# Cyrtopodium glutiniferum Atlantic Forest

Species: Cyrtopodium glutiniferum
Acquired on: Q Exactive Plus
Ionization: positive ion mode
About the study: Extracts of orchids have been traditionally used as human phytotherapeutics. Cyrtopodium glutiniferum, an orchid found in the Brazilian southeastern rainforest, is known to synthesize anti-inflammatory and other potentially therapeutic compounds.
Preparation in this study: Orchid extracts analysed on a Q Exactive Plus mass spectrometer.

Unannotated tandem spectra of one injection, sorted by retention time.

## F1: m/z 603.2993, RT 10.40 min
603.2973 100
363.0907 40
365.1071 27
364.0954 6
441.1515 4
366.1076 4
131.0495 4
425.1210 3
137.0602 3
442.1588 3

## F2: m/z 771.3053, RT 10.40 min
771.3060 100
547.2524 25
609.2540 19
548.2565 7
610.2554 7
455.1892 4
393.1913 4
203.0537 3
591.2416 2
413.1793 2

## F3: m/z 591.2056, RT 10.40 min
591.2054 100
429.1529 18
430.1576 5
70.0660 3
86.0972 1
365.1233 1
351.1070 1
175.0365 1
185.0420 1
72.0813 1

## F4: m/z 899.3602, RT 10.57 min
899.3594 100
167.0704 25
137.0598 24
107.0496 8
718.7246 7
500.7955 6
91.0340 6
216.7716 5
264.7824 5

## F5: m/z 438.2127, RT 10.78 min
259.0972 100
227.0708 82
209.0604 42
260.1005 24
241.0864 22
228.0742 17
181.0653 17
85.0291 13
210.0637 11
199.0760 9

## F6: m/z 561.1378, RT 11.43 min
561.1385 100
137.0601 24
263.0323 8
425.0851 4
175.0161 4
138.0636 2
264.0349 1
426.0898 1
122.0365 1

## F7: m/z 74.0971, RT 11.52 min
74.0973 100
56.0504 15
57.0345 4
58.0296 2
57.0456 1
57.0537 1

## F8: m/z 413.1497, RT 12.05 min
307.1084 100
261.1029 54
107.0497 48
413.1506 38
308.1116 23
262.1063 12
108.0530 4
146.0605 3
188.0712 3
142.0654 2

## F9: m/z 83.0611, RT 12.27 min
83.0611 100
56.0504 17
55.0551 12
55.0188 1
50.0459 1
60.0779 1

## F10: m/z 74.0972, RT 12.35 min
74.0973 100
56.0504 13
57.0344 4
58.0296 2
57.0538 1

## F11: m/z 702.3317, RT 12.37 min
702.3323 100
137.0600 24
107.0497 8
615.3003 7
320.1751 6
223.9367 5
107.8964 5

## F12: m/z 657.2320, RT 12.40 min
657.2316 100
137.0601 27
138.0634 9
86.0970 6
205.0480 2
70.0660 2
191.0709 2
131.0502 2
249.1121 1
154.2035 1
